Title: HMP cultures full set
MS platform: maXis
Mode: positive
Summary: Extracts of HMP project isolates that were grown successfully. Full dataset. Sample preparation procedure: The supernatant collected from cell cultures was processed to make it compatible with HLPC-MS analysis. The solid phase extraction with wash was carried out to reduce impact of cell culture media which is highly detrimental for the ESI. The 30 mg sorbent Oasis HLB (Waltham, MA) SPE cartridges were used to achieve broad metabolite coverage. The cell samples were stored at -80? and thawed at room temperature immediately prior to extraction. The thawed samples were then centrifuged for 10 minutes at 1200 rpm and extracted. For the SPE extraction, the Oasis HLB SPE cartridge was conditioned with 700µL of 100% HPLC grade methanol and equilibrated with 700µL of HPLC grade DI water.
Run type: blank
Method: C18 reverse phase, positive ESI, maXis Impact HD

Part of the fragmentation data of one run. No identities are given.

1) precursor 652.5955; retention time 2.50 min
86.1211 (int. 16); 169.1829 (int. 16); 183.2025 (int. 23); 211.2055 (int. 15); 230.1808 (int. 77); 244.2009 (int. 70); 245.1875 (int. 31); 427.3809 (int. 100); 428.3841 (int. 22); 440.3796 (int. 27)

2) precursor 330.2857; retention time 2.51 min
120.1210 (int. 29); 143.1652 (int. 30); 148.1099 (int. 19); 171.1707 (int. 17); 194.1866 (int. 12); 197.1947 (int. 11); 217.2062 (int. 59); 227.1805 (int. 18); 245.1965 (int. 100); 268.2560 (int. 37)

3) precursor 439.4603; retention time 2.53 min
98.0978 (int. 7); 126.1022 (int. 7); 183.2193 (int. 37); 211.2247 (int. 62); 212.2288 (int. 6); 229.2424 (int. 62); 230.2464 (int. 5); 326.3320 (int. 100); 327.3368 (int. 15); 439.4605 (int. 35)

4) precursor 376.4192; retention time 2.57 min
120.1424 (int. 34); 121.1464 (int. 3); 217.2462 (int. 19); 229.2732 (int. 100); 230.2764 (int. 11); 245.2549 (int. 19); 376.4185 (int. 32)

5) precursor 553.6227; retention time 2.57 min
155.1978 (int. 4); 200.2429 (int. 11); 228.2523 (int. 7); 229.2735 (int. 27); 230.2769 (int. 3); 325.3562 (int. 5); 326.3771 (int. 100); 327.3804 (int. 17)

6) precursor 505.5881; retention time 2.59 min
136.1518 (int. 22); 229.2839 (int. 100); 230.2428 (int. 4); 230.2880 (int. 12); 249.3000 (int. 10); 277.3106 (int. 4)

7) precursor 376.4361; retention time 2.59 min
120.1479 (int. 36); 217.2569 (int. 19); 229.2840 (int. 100); 230.2874 (int. 9); 245.2668 (int. 18); 376.4363 (int. 32)

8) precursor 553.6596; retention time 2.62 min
200.2564 (int. 13); 228.2681 (int. 7); 229.2891 (int. 28); 230.2921 (int. 3); 263.2926 (int. 17); 325.3763 (int. 4); 326.3987 (int. 100); 327.4022 (int. 18); 360.4026 (int. 40)

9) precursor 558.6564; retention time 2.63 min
263.2930 (int. 27); 264.2966 (int. 4); 360.4026 (int. 100); 361.4067 (int. 20)

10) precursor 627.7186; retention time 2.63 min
120.1503 (int. 10); 127.1602 (int. 16); 155.1716 (int. 29); 217.2604 (int. 18); 229.2886 (int. 57); 245.2713 (int. 10); 286.3435 (int. 22); 383.4532 (int. 100); 384.4567 (int. 21); 627.7180 (int. 87)

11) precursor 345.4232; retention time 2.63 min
110.1349 (int. 100); 116.1375 (int. 37); 138.1457 (int. 5); 166.1588 (int. 8); 206.2475 (int. 4); 223.2852 (int. 40); 229.2882 (int. 40); 230.2935 (int. 5); 234.2623 (int. 6); 251.2968 (int. 59)

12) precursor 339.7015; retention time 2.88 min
86.0946 (int. 24); 116.0698 (int. 100); 167.0712 (int. 14); 183.0915 (int. 13); 185.1069 (int. 30); 195.0892 (int. 24); 212.1182 (int. 77); 213.1205 (int. 15); 280.1777 (int. 9); 325.2015 (int. 31)

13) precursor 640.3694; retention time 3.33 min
116.0690 (int. 7); 120.0782 (int. 7); 154.1237 (int. 31); 182.1191 (int. 7); 229.1573 (int. 7); 253.1919 (int. 7); 263.1355 (int. 24); 281.1859 (int. 9); 360.1920 (int. 100); 361.1931 (int. 22)

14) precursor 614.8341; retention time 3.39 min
86.0959 (int. 10); 154.1208 (int. 100); 182.1164 (int. 73); 253.1897 (int. 38); 281.1875 (int. 52); 283.1902 (int. 10); 344.1837 (int. 25); 474.7440 (int. 62); 475.2447 (int. 22); 614.8353 (int. 37)

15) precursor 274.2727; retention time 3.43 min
88.0781 (int. 21); 99.9867 (int. 7); 102.0555 (int. 9); 150.0514 (int. 12); 152.0582 (int. 8); 155.0553 (int. 8); 162.9977 (int. 7); 229.9909 (int. 8); 256.2594 (int. 19); 274.2689 (int. 100)

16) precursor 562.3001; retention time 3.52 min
101.0693 (int. 50); 199.1026 (int. 62); 217.1355 (int. 71); 227.0993 (int. 51); 229.1528 (int. 45); 292.1649 (int. 35); 295.1659 (int. 49); 342.1828 (int. 37); 344.1830 (int. 100); 486.2706 (int. 43)

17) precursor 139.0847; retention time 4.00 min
82.0577 (int. 13); 109.0826 (int. 12); 121.0705 (int. 31); 122.0803 (int. 9); 139.0862 (int. 100)

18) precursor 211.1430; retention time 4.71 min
86.0959 (int. 14); 95.0575 (int. 6); 98.0598 (int. 13); 110.0700 (int. 7); 114.0935 (int. 10); 154.0715 (int. 18); 168.9943 (int. 9); 187.0637 (int. 13); 190.0102 (int. 7); 211.1414 (int. 100)

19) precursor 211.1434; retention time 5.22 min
84.9580 (int. 14); 86.0946 (int. 14); 87.0981 (int. 7); 97.8742 (int. 5); 99.9656 (int. 5); 154.0706 (int. 8); 171.1128 (int. 7); 183.1432 (int. 14); 211.1411 (int. 100)

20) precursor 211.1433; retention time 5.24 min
84.0436 (int. 7); 84.9584 (int. 6); 86.0936 (int. 18); 98.0578 (int. 15); 105.0718 (int. 6); 137.1100 (int. 10); 153.0724 (int. 7); 154.0722 (int. 16); 183.1422 (int. 9); 211.1462 (int. 100)

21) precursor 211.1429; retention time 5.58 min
87.0984 (int. 6); 98.0574 (int. 5); 114.0893 (int. 12); 127.0029 (int. 6); 153.0669 (int. 8); 154.0677 (int. 6); 155.0697 (int. 6); 183.1462 (int. 20); 186.0091 (int. 5); 211.1413 (int. 100)

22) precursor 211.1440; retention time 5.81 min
86.0943 (int. 17); 98.0633 (int. 9); 99.0566 (int. 5); 103.0226 (int. 5); 141.0948 (int. 7); 143.9935 (int. 5); 148.9552 (int. 5); 168.1404 (int. 5); 192.0582 (int. 6); 211.1461 (int. 100)

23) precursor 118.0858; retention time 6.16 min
112.9578 (int. 18); 118.0859 (int. 100)

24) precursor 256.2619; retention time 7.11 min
83.0833 (int. 22); 97.0999 (int. 13); 115.9651 (int. 7); 142.0480 (int. 7); 169.0883 (int. 10); 215.8820 (int. 10); 222.8781 (int. 11); 238.0996 (int. 9); 252.9069 (int. 9); 256.2604 (int. 100)

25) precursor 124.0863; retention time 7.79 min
83.0605 (int. 2); 84.0642 (int. 3); 112.9428 (int. 3); 124.0847 (int. 100)

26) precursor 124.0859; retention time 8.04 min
83.0582 (int. 15); 124.0859 (int. 100)

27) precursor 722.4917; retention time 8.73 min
327.0777 (int. 11); 439.2030 (int. 12); 440.2028 (int. 6); 495.2654 (int. 22); 496.2668 (int. 6); 607.3943 (int. 12); 663.4550 (int. 39); 664.4572 (int. 17); 685.4365 (int. 100); 686.4382 (int. 30)

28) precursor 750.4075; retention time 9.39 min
219.0919 (int. 7); 331.1460 (int. 5); 471.1505 (int. 5); 693.3459 (int. 11); 694.3570 (int. 5); 695.3474 (int. 7); 709.3803 (int. 100); 710.3832 (int. 43); 711.3819 (int. 46); 712.3841 (int. 14)

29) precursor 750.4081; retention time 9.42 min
219.0931 (int. 8); 331.1463 (int. 7); 653.3209 (int. 5); 693.3523 (int. 15); 694.3508 (int. 6); 695.3529 (int. 6); 709.3807 (int. 100); 710.3868 (int. 47); 711.3815 (int. 37); 712.3833 (int. 14)

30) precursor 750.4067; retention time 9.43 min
219.0916 (int. 7); 331.1453 (int. 4); 693.3448 (int. 11); 694.3502 (int. 9); 695.3537 (int. 9); 709.3809 (int. 100); 710.3842 (int. 45); 711.3813 (int. 37); 712.3869 (int. 10); 750.4136 (int. 5)
